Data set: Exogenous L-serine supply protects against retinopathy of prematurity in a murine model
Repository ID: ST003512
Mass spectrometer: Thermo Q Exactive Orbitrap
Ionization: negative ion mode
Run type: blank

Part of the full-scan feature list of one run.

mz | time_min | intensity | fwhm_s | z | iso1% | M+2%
286.977 | 11.34 | 1.0e4 | 11 | - | - | -
301.008 | 11.34 | 7.3e3 | 7 | - | - | -
298.971 | 11.34 | 6.9e3 | 13 | - | - | -
341.935 | 11.34 | 6.3e3 | 7 | - | - | -
124.031 | 11.39 | 1.7e4 | 10 | - | - | -
199.061 | 11.39 | 7.2e3 | 39 | - | - | -
143.035 | 11.39 | 6.9e3 | 20 | - | - | -
230.104 | 11.39 | 6.7e3 | 24 | - | - | -
205.070 | 11.41 | 1.7e4 | 28 | - | - | -
166.997 | 11.41 | 1.1e4 | 7 | - | - | -
123.982 | 11.44 | 1.8e4 | 11 | - | - | -
160.061 | 11.44 | 8.1e3 | 36 | - | - | -
78.365 | 11.44 | 6.4e3 | 33 | - | - | -
81.045 | 11.46 | 4.0e4 | 45 | - | - | -
120.055 | 11.46 | 3.9e4 | 39 | - | - | -
82.040 | 11.46 | 3.3e4 | 18 | - | - | -
150.066 | 11.46 | 3.1e4 | 39 | - | - | -
108.019 | 11.46 | 2.6e4 | 17 | - | - | -
95.024 | 11.46 | 2.2e4 | 20 | - | - | -
198.077 | 11.46 | 1.9e4 | 25 | - | - | -
107.024 | 11.46 | 1.7e4 | 21 | - | - | -
121.039 | 11.46 | 1.6e4 | 19 | - | - | -
216.088 | 11.46 | 1.4e4 | 36 | - | - | -
225.088 | 11.46 | 1.3e4 | 14 | - | - | -
138.066 | 11.46 | 1.2e4 | 27 | - | - | -
161.045 | 11.46 | 1.2e4 | 10 | - | - | -
188.056 | 11.46 | 1.1e4 | 19 | - | - | -
201.077 | 11.46 | 1.1e4 | 21 | - | - | -
134.071 | 11.46 | 9.9e3 | 19 | - | - | -
93.008 | 11.46 | 8.2e3 | 19 | - | - | -
174.077 | 11.46 | 7.9e3 | 24 | - | - | -
137.045 | 11.46 | 7.0e3 | 12 | - | - | -
136.050 | 11.48 | 3.9e4 | 21 | - | - | -
157.051 | 11.48 | 3.9e4 | 21 | - | - | -
171.066 | 11.48 | 3.6e4 | 22 | - | - | -
186.077 | 11.48 | 3.1e4 | 41 | - | - | -
90.009 | 11.48 | 3.1e4 | 19 | - | - | -
134.035 | 11.48 | 2.9e4 | 19 | - | - | -
123.055 | 11.48 | 2.5e4 | 22 | - | - | -
175.061 | 11.48 | 2.3e4 | 15 | - | - | -
189.077 | 11.48 | 2.3e4 | 24 | - | - | -
162.066 | 11.48 | 2.0e4 | 21 | - | - | -
172.062 | 11.48 | 1.9e4 | 38 | - | - | -
144.055 | 11.48 | 1.9e4 | 39 | - | - | -
177.077 | 11.48 | 1.9e4 | 22 | - | - | -
149.045 | 11.48 | 1.8e4 | 18 | - | - | -
202.072 | 11.48 | 1.7e4 | 19 | - | - | -
187.061 | 11.48 | 1.5e4 | 19 | - | - | -
173.082 | 11.48 | 1.4e4 | 18 | - | - | -
158.046 | 11.48 | 1.3e4 | 19 | - | - | -
173.046 | 11.48 | 1.2e4 | 14 | - | - | -
116.024 | 11.48 | 1.2e4 | 42 | - | - | -
133.039 | 11.48 | 1.1e4 | 24 | - | - | -
204.088 | 11.48 | 1.0e4 | 31 | - | - | -
165.077 | 11.48 | 9.5e3 | 21 | - | - | -
152.985 | 11.48 | 9.4e3 | 15 | - | - | -
133.041 | 11.48 | 9.3e3 | 18 | - | - | -
162.077 | 11.48 | 8.4e3 | 25 | - | - | -
315.024 | 11.48 | 7.1e3 | 13 | - | - | -
203.093 | 11.48 | 7.0e3 | 17 | - | - | -
151.061 | 11.48 | 6.5e3 | 28 | - | - | -
237.088 | 11.48 | 6.4e3 | 21 | - | - | -
199.072 | 11.48 | 6.3e3 | 24 | - | - | -
148.062 | 11.48 | 6.3e3 | 29 | - | - | -
118.040 | 11.51 | 3.6e4 | 38 | - | - | -
210.027 | 11.51 | 2.2e4 | 14 | - | - | -
108.019 | 11.51 | 1.7e4 | 39 | - | - | -
152.058 | 11.51 | 1.1e4 | 10 | - | - | -
161.082 | 11.51 | 1.1e4 | 18 | - | - | -
89.013 | 11.51 | 1.0e4 | 20 | - | - | -
210.077 | 11.51 | 9.8e3 | 27 | - | - | -
174.066 | 11.51 | 8.4e3 | 21 | - | - | -
166.061 | 11.51 | 8.2e3 | 19 | - | - | -
184.001 | 11.51 | 7.4e3 | 7 | - | - | -
229.083 | 11.51 | 7.3e3 | 29 | - | - | -
169.051 | 11.51 | 6.4e3 | 24 | - | - | -
147.066 | 11.53 | 2.7e4 | 22 | - | - | -
106.020 | 11.53 | 1.4e4 | 36 | - | - | -
106.059 | 11.53 | 1.0e4 | 39 | - | - | -
200.093 | 11.53 | 1.0e4 | 22 | - | - | -
119.024 | 11.53 | 1.0e4 | 25 | - | - | -
232.009 | 11.53 | 8.6e3 | 14 | - | - | -
124.050 | 11.55 | 2.4e4 | 22 | - | - | -
190.072 | 11.55 | 2.0e4 | 28 | - | - | -
213.088 | 11.55 | 1.4e4 | 39 | - | - | -
135.055 | 11.55 | 1.2e4 | 15 | - | - | -
117.019 | 11.55 | 1.1e4 | 21 | - | - | -
135.066 | 11.55 | 9.2e3 | 39 | - | - | -
243.099 | 11.55 | 8.3e3 | 41 | - | - | -
121.020 | 11.55 | 8.0e3 | 54 | - | - | -
94.029 | 11.55 | 7.2e3 | 18 | - | - | -
158.951 | 11.55 | 6.7e3 | 8 | - | - | -
305.995 | 11.57 | 1.3e4 | 8 | - | - | -
287.049 | 11.57 | 1.1e4 | 8 | - | - | -
327.976 | 11.57 | 8.6e3 | 10 | - | - | -
383.972 | 11.57 | 8.4e3 | 14 | - | - | -
292.015 | 11.60 | 2.4e4 | 17 | - | - | -
175.061 | 11.60 | 2.4e4 | 24 | - | - | -
169.985 | 11.60 | 1.7e4 | 11 | - | - | -
123.060 | 11.60 | 1.4e4 | 15 | - | - | -
194.003 | 11.60 | 1.3e4 | 11 | - | - | -
84.019 | 11.60 | 6.9e3 | 24 | - | - | -
94.963 | 11.67 | 3.6e4 | 35 | - | - | -
154.911 | 11.67 | 9.5e3 | 60 | - | - | -
135.017 | 11.67 | 8.6e3 | 36 | - | - | -
103.002 | 11.69 | 1.3e4 | 10 | - | - | -
132.986 | 11.69 | 1.1e4 | 22 | - | - | -
76.957 | 11.69 | 9.5e3 | 24 | - | - | -
76.981 | 11.69 | 8.4e3 | 21 | - | - | -
130.050 | 11.71 | 3.1e4 | 13 | - | - | -
140.009 | 11.71 | 1.6e4 | 90 | - | - | -
228.931 | 11.71 | 1.5e4 | 25 | - | - | -
426.021 | 11.71 | 1.4e4 | 20 | - | - | -
72.992 | 11.71 | 6.8e3 | 31 | - | - | -
132.985 | 11.74 | 1.2e4 | 33 | - | - | -
94.996 | 11.76 | 3.2e4 | 6 | - | - | -
78.966 | 11.76 | 3.1e4 | 329 | - | - | -
89.023 | 11.76 | 2.1e4 | 71 | - | - | -
172.997 | 11.76 | 1.6e4 | 7 | - | - | -
71.013 | 11.76 | 1.2e4 | 38 | - | - | -
154.980 | 11.76 | 9.8e3 | 21 | - | - | -
243.026 | 11.76 | 8.3e3 | 14 | - | - | -
172.915 | 11.81 | 2.0e4 | 26 | - | - | -
80.973 | 11.81 | 7.5e3 | 17 | - | - | -
94.963 | 11.83 | 3.5e4 | 12 | - | - | -
188.964 | 11.83 | 1.4e4 | 35 | - | - | -
118.993 | 11.83 | 1.2e4 | 18 | - | - | -
218.975 | 11.83 | 1.0e4 | 29 | - | - | -
154.912 | 11.83 | 9.2e3 | 24 | - | - | -
316.877 | 11.83 | 8.2e3 | 18 | - | - | -
161.046 | 11.83 | 7.2e3 | 19 | - | - | -
120.019 | 11.86 | 3.1e4 | 104 | - | - | -
188.938 | 11.86 | 1.8e4 | 27 | - | - | -
167.982 | 11.86 | 1.5e4 | 198 | - | - | -
195.938 | 11.86 | 1.1e4 | 29 | - | - | -
216.921 | 11.86 | 1.0e4 | 19 | - | - | -
156.954 | 11.88 | 1.9e4 | 24 | - | - | -
244.905 | 11.88 | 1.2e4 | 22 | - | - | -
175.042 | 11.88 | 7.0e3 | 39 | - | - | -
300.903 | 11.88 | 6.4e3 | 24 | - | - | -
234.931 | 11.90 | 2.0e4 | 28 | - | - | -
229.011 | 11.90 | 1.6e4 | 17 | - | - | -
294.887 | 11.90 | 1.2e4 | 28 | - | - | -
185.055 | 11.90 | 7.6e3 | 17 | - | - | -
106.020 | 11.90 | 6.9e3 | 5 | - | - | -
164.034 | 11.90 | 6.6e3 | 47 | - | - | -
332.883 | 11.90 | 6.6e3 | 25 | - | - | -
95.984 | 11.90 | 6.5e3 | 15 | - | - | -
234.920 | 11.92 | 2.4e4 | 35 | - | - | -
154.964 | 11.92 | 1.3e4 | 10 | - | - | -
84.462 | 11.92 | 7.4e3 | 46 | - | - | -
238.888 | 11.92 | 6.4e3 | 22 | - | - | -
94.996 | 11.95 | 3.8e4 | 18 | - | - | -
172.998 | 11.95 | 1.9e4 | 19 | - | - | -
296.085 | 11.95 | 1.2e4 | 11 | - | - | -
76.981 | 11.95 | 1.1e4 | 54 | - | - | -
168.947 | 11.95 | 6.6e3 | 31 | - | - | -
178.982 | 11.97 | 3.4e4 | 55 | - | - | -
119.039 | 11.97 | 1.4e4 | 72 | - | - | -
154.981 | 11.97 | 1.1e4 | 22 | - | - | -
278.000 | 11.97 | 9.5e3 | 15 | - | - | -
258.007 | 12.02 | 1.0e4 | 11 | - | - | -
273.981 | 12.02 | 7.5e3 | 10 | - | - | -
192.035 | 12.04 | 1.4e4 | 10 | - | - | -
168.017 | 12.04 | 9.3e3 | 10 | - | - | -
326.009 | 12.04 | 7.4e3 | 10 | - | - | -
152.043 | 12.06 | 4.0e4 | 11 | - | - | -
283.113 | 12.06 | 2.7e4 | 8 | - | - | -
203.066 | 12.06 | 1.1e4 | 19 | - | - | -
304.027 | 12.06 | 1.1e4 | 10 | - | - | -
230.038 | 12.06 | 8.4e3 | 7 | - | - | -
94.962 | 12.09 | 3.6e4 | 14 | - | - | -
145.028 | 12.09 | 2.1e4 | 8 | - | - | -
361.073 | 12.09 | 1.5e4 | 11 | - | - | -
314.086 | 12.09 | 8.8e3 | 7 | - | - | -
320.094 | 12.09 | 7.5e3 | 8 | - | - | -
331.063 | 12.09 | 7.3e3 | 5 | - | - | -
207.035 | 12.11 | 1.7e4 | 12 | - | - | -
172.999 | 12.11 | 8.6e3 | 9 | - | - | -
76.981 | 12.11 | 7.0e3 | 13 | - | - | -
313.112 | 12.13 | 4.4e4 | 9 | - | - | -
183.016 | 12.13 | 1.9e4 | 12 | - | - | -
487.177 | 12.13 | 1.2e4 | 9 | - | - | -
299.096 | 12.13 | 1.0e4 | 9 | - | - | -
378.993 | 12.13 | 8.5e3 | 12 | - | - | -
273.007 | 12.13 | 8.5e3 | 12 | - | - | -
201.018 | 12.13 | 7.6e3 | 10 | - | - | -
329.086 | 12.13 | 7.4e3 | 5 | - | - | -
341.108 | 12.15 | 2.7e4 | 13 | - | - | -
397.003 | 12.15 | 2.4e4 | 10 | - | - | -
305.011 | 12.15 | 2.1e4 | 10 | - | - | -
125.034 | 12.15 | 1.2e4 | 10 | - | - | -
320.025 | 12.15 | 1.1e4 | 9 | - | - | -
322.044 | 12.15 | 1.1e4 | 15 | - | - | -
341.008 | 12.15 | 9.3e3 | 9 | - | - | -
250.020 | 12.15 | 9.1e3 | 15 | - | - | -
223.009 | 12.15 | 7.2e3 | 13 | - | - | -
153.027 | 12.15 | 6.7e3 | 9 | - | - | -
183.999 | 12.17 | 4.4e4 | 123 | - | - | -
166.053 | 12.17 | 4.2e4 | 109 | - | - | -
